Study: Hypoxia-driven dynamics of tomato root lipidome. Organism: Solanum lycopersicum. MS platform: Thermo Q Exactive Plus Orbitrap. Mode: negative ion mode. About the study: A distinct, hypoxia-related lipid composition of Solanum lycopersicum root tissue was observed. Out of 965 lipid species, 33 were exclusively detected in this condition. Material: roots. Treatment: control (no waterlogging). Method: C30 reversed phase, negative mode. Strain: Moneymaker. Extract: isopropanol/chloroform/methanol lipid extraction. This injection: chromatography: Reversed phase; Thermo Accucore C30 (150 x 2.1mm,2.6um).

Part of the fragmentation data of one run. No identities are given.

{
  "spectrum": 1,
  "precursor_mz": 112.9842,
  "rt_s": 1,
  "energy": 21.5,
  "msms": [[68.9942, 999], [112.9842, 98]]
}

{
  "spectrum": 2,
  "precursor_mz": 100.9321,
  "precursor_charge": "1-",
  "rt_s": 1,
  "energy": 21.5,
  "msms": [[100.9320, 999], [83.9294, 7]]
}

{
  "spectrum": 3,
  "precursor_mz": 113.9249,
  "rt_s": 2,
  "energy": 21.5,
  "msms": [[113.9248, 999], [68.9942, 523], [69.9976, 391], [97.9297, 125], [70.0286, 30], [85.0834, 28]]
}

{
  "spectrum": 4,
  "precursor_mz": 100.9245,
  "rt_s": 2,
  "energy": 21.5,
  "msms": [[100.9245, 999], [53.9413, 28], [62.0624, 27], [53.9924, 27]]
}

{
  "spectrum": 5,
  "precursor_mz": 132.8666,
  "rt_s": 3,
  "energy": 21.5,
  "msms": [[132.8665, 999], [115.9193, 112], [116.9195, 6], [100.9322, 5]]
}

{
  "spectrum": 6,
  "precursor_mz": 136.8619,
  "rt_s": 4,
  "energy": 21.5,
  "msms": [[136.8616, 999], [93.0332, 47], [71.0902, 38], [92.9922, 16], [92.9182, 11], [66.0951, 9], [75.0175, 8]]
}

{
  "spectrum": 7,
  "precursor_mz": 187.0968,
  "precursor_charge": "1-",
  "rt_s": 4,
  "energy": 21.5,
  "msms": [[187.0968, 999], [125.0958, 431], [159.8922, 94], [125.8718, 63], [158.8919, 61], [142.8968, 59], [141.8671, 51], [71.0716, 50], [99.9244, 46], [143.8977, 44], [115.9190, 33], [116.9274, 31], [71.0760, 25], [169.0862, 24], [159.8803, 22], [126.0995, 18], [59.0122, 17], [113.9249, 14]]
}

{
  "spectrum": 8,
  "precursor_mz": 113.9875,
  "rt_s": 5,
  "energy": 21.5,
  "msms": [[69.9976, 999], [68.9941, 956], [97.9298, 169], [113.9875, 129], [104.9485, 66], [64.9459, 59]]
}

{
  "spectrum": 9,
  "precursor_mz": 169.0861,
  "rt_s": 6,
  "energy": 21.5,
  "msms": [[125.0959, 999], [169.0860, 421], [71.0178, 222], [125.0596, 109], [71.0486, 93], [97.0642, 64], [101.0476, 63], [68.9639, 55]]
}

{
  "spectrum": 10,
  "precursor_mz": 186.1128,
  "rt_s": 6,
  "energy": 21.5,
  "msms": [[186.1126, 999], [125.0958, 659], [158.8916, 106], [142.8967, 92], [99.9243, 46], [57.0332, 37], [169.0860, 36], [142.9129, 30], [54.0387, 28], [99.0402, 27]]
}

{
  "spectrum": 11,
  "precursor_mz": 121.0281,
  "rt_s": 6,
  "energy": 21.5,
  "msms": [[121.0281, 999], [94.0284, 92], [99.8937, 37], [92.0230, 35]]
}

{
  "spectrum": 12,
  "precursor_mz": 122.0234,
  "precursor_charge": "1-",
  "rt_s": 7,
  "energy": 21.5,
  "msms": [[122.0234, 999], [94.0281, 311], [71.0031, 232], [70.9989, 112], [112.0839, 55], [74.1015, 52]]
}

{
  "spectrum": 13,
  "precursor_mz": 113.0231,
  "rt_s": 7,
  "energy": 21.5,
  "msms": [[68.9942, 999]]
}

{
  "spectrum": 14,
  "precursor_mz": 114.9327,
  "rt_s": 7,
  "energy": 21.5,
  "msms": [[114.9327, 999], [99.9243, 511], [69.9820, 287], [68.9942, 144], [97.9298, 74], [69.9779, 46], [71.0485, 44], [64.8840, 29], [108.0078, 26]]
}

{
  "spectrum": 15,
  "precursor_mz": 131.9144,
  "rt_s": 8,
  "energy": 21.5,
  "msms": [[115.9193, 999], [99.9242, 198], [100.9322, 73], [72.9478, 26]]
}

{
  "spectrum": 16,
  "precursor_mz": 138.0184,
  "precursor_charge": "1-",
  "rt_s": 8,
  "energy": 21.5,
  "msms": [[138.0185, 999], [111.0075, 78], [94.0281, 64], [108.0199, 61], [53.9241, 39]]
}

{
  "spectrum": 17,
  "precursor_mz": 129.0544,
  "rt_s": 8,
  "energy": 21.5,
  "msms": [[84.9835, 999], [99.9243, 534], [85.0280, 395], [129.0542, 319], [101.0230, 155], [74.0136, 150], [112.0398, 139]]
}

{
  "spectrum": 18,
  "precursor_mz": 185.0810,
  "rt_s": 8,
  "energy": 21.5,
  "msms": [[141.0908, 999], [185.0809, 808], [156.8933, 670], [140.8986, 368], [140.8664, 216], [125.0956, 192], [123.0803, 96], [167.0703, 90], [126.8799, 80], [57.9797, 80], [59.9474, 72]]
}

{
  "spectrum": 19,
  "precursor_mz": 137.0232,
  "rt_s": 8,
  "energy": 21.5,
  "msms": [[93.0330, 999], [137.0232, 802], [61.0584, 191], [92.9925, 158], [82.9933, 156]]
}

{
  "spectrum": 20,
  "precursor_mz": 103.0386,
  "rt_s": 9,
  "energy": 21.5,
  "msms": [[100.9245, 999], [57.0330, 478], [103.0386, 401], [87.9236, 154]]
}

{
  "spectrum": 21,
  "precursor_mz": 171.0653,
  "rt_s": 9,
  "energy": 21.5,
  "msms": [[127.0750, 999], [126.8797, 557], [71.0520, 400], [171.0654, 276], [115.9190, 159], [109.0643, 156], [97.9295, 111], [127.1118, 89], [65.9905, 75], [114.9327, 73]]
}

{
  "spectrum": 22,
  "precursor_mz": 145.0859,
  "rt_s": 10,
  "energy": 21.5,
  "msms": [[115.9193, 999], [100.9321, 468], [116.9194, 96], [99.9243, 85], [83.0487, 45], [101.9323, 43], [116.9272, 40], [101.0592, 37], [145.0861, 23]]
}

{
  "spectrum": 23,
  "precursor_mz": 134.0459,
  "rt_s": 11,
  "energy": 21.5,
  "msms": [[134.0459, 999], [116.9194, 845], [70.8949, 216], [70.8991, 119], [117.9173, 99], [55.0705, 44]]
}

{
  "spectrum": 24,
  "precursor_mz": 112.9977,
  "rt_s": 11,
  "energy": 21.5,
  "msms": [[68.9942, 999]]
}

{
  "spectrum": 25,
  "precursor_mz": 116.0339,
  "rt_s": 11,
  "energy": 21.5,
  "msms": [[99.9243, 999], [100.9245, 45]]
}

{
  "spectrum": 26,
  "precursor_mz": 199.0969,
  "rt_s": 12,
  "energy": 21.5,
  "msms": [[199.0970, 999], [110.9415, 925], [155.1064, 706], [156.8938, 631], [152.9742, 391], [154.9320, 264], [182.8580, 258], [155.0704, 223], [173.0270, 173], [154.8951, 162], [73.9509, 155], [55.9381, 148], [143.9657, 148], [71.0642, 143]]
}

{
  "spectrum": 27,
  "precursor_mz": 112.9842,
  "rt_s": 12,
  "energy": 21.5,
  "msms": [[68.9942, 999], [112.9842, 106]]
}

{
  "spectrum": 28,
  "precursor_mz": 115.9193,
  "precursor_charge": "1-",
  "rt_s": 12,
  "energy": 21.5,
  "msms": [[115.9193, 999], [99.9243, 111]]
}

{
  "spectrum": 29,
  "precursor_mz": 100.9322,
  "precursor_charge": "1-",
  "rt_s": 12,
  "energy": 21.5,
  "msms": [[100.9321, 999], [75.9481, 9]]
}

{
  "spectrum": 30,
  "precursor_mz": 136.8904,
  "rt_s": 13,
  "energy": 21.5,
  "msms": [[136.8904, 999], [93.0330, 309], [92.9923, 61], [69.1024, 55], [69.0418, 50]]
}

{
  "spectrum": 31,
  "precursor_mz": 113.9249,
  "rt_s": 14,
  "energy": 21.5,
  "msms": [[113.9249, 999], [68.9942, 606], [69.9976, 546], [97.9298, 127], [70.0280, 40], [59.0483, 30], [55.9973, 29], [53.8985, 28]]
}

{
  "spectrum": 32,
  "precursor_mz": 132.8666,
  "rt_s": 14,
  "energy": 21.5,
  "msms": [[115.9193, 999], [132.8665, 524], [100.9320, 55], [116.9193, 27]]
}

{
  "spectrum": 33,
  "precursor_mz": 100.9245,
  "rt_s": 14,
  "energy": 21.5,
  "msms": [[100.9244, 999], [50.9607, 14], [69.0746, 14]]
}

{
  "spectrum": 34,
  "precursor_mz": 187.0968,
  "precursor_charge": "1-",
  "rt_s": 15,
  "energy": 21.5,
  "msms": [[187.0968, 999], [125.0958, 493], [159.8929, 112], [158.8917, 92], [143.8977, 70], [99.9243, 51], [141.8668, 50], [125.8718, 41], [116.9272, 38], [142.8969, 37], [115.9193, 35], [159.8789, 23], [113.9246, 21], [142.8650, 19], [157.8622, 18], [59.0125, 18], [100.9322, 16], [64.9509, 13], [174.1621, 13]]
}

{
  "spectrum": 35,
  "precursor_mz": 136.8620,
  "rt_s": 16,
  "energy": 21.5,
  "msms": [[136.8616, 999], [93.0331, 318], [70.9554, 147]]
}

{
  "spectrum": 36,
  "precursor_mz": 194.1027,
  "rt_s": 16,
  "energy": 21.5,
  "msms": [[91.9299, 999], [147.9199, 819], [149.9357, 610], [103.9299, 367], [92.9274, 265], [93.9455, 158], [105.9455, 154], [148.9173, 138], [119.9248, 114], [90.9221, 100], [109.9404, 65], [90.9317, 63], [104.9276, 51], [177.8593, 51], [178.8578, 48], [107.9248, 42], [151.9877, 26], [135.9929, 24], [162.8920, 21]]
}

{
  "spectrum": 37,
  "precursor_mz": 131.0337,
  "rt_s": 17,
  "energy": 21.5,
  "msms": [[87.0437, 999], [70.9357, 798], [113.9248, 676], [131.0337, 553], [99.9241, 495], [85.0642, 392], [59.9023, 149], [84.0421, 122]]
}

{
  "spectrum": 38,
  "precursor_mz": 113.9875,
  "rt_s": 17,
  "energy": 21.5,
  "msms": [[68.9942, 999], [69.9975, 828], [97.9297, 174], [113.9875, 161]]
}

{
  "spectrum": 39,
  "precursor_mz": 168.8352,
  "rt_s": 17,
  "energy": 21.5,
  "msms": [[168.8351, 999], [125.0957, 658], [125.0598, 76], [71.0486, 54], [97.0644, 43], [123.0807, 42], [84.9750, 27]]
}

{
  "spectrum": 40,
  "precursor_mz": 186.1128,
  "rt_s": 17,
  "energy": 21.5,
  "msms": [[186.1125, 999], [125.0958, 643], [158.8916, 189], [142.8967, 130], [141.9040, 53], [169.0856, 48], [142.9135, 38], [142.0941, 34], [75.0339, 29]]
}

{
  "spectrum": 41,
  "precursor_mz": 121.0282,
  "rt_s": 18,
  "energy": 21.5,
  "msms": [[121.0281, 999], [94.0286, 79], [99.8683, 41]]
}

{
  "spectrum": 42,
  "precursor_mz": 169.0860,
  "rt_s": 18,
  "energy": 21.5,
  "msms": [[125.0958, 999], [169.0860, 478], [71.0177, 288], [71.0487, 137], [134.8933, 134], [125.0594, 126], [134.8637, 75], [97.0644, 67], [76.9603, 56]]
}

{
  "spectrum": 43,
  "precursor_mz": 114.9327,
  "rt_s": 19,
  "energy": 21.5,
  "msms": [[114.9326, 999], [99.9243, 660], [69.9805, 277], [68.9941, 159], [97.9299, 80], [104.1092, 30], [98.0870, 30], [97.0886, 29], [112.8386, 29]]
}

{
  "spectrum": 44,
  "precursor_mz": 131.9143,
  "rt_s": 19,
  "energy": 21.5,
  "msms": [[115.9193, 999], [99.9241, 163], [100.9323, 68], [68.8936, 31]]
}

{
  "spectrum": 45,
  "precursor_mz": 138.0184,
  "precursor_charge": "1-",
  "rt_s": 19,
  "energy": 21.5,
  "msms": [[138.0184, 999], [70.0931, 525], [108.0201, 73], [68.0696, 59], [104.0669, 47]]
}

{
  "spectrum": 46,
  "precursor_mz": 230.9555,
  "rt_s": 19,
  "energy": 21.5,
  "msms": [[184.9496, 999], [187.9415, 236], [181.8969, 69], [115.9191, 51], [175.9408, 51], [100.9319, 43], [185.0804, 43], [137.8964, 39], [53.0359, 38], [59.9964, 36], [77.0249, 35]]
}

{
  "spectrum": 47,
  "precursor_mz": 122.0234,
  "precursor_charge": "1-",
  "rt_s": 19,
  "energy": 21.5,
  "msms": [[122.0234, 999], [94.0284, 279], [95.0122, 53], [84.0299, 48], [92.9983, 43]]
}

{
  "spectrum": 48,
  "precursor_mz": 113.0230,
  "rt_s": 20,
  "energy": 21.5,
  "msms": [[68.9942, 999]]
}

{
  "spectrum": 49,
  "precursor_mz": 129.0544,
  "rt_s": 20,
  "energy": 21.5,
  "msms": [[84.9837, 999], [85.0278, 427], [99.9242, 249], [101.0231, 172], [76.0431, 141]]
}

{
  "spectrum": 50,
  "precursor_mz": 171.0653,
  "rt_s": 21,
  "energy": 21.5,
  "msms": [[126.8797, 999], [127.0752, 438], [171.0652, 142], [114.9329, 54], [109.0638, 43], [97.9294, 40], [78.9579, 36], [134.8640, 31], [63.0734, 29]]
}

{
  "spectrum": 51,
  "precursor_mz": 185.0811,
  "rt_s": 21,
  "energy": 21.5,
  "msms": [[141.0908, 999], [156.8937, 722], [185.0810, 657], [140.8663, 587], [140.8983, 416], [70.9855, 345], [125.0956, 174], [138.8901, 98], [123.0804, 98], [156.9541, 88], [141.0549, 80]]
}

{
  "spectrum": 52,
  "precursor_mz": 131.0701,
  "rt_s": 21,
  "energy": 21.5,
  "msms": [[87.0437, 999], [113.9247, 898], [99.9240, 779], [131.0702, 727], [85.0640, 260]]
}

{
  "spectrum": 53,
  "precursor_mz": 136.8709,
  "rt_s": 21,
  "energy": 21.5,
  "msms": [[93.0330, 999], [92.9184, 558], [93.0443, 359], [55.0292, 178]]
}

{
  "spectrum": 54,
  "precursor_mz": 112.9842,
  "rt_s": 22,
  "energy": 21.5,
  "msms": [[68.9942, 999], [112.9842, 103]]
}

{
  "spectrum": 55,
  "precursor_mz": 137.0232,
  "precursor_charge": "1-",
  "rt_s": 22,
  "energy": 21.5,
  "msms": [[137.0233, 999], [93.0330, 889], [108.0199, 182], [93.0444, 152], [131.1432, 141]]
}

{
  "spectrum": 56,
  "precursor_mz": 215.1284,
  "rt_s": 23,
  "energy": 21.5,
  "msms": [[125.8719, 999], [157.8620, 261], [215.1284, 109], [112.9840, 50], [100.9244, 35], [122.8928, 32]]
}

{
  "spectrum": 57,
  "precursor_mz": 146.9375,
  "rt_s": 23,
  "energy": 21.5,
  "msms": [[102.9473, 999], [87.9238, 252], [90.9321, 227], [71.0533, 165], [117.9180, 136], [91.9298, 129], [58.9575, 117], [71.0490, 99], [100.9243, 56], [53.9813, 49]]
}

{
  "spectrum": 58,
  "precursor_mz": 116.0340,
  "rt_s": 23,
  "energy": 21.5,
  "msms": [[99.9243, 999], [73.0278, 98], [98.0231, 72]]
}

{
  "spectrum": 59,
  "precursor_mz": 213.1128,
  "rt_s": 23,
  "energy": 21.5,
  "msms": [[118.9228, 999], [112.9841, 146], [99.9240, 134], [213.1118, 121], [169.1220, 104], [123.8767, 102], [180.8580, 76], [119.9229, 48], [177.9022, 40], [119.9308, 34], [155.8659, 29], [169.0862, 26], [62.0560, 25], [58.0004, 23]]
}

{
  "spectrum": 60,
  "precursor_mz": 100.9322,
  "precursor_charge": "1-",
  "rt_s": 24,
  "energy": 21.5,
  "msms": [[100.9321, 999], [99.1282, 12]]
}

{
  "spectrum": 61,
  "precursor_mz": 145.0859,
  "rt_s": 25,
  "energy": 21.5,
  "msms": [[115.9193, 999], [100.9321, 447], [116.9194, 116], [83.0487, 88], [99.9243, 77], [101.0593, 77], [145.0856, 46], [101.9323, 45], [116.9272, 42], [99.0802, 29]]
}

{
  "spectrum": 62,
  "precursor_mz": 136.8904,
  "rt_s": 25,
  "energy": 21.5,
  "msms": [[136.8903, 999], [93.0332, 289], [92.9926, 58], [92.9186, 56]]
}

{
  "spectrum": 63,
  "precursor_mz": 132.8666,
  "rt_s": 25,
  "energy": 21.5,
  "msms": [[115.9193, 999], [132.8665, 739], [100.9320, 63], [116.9193, 40]]
}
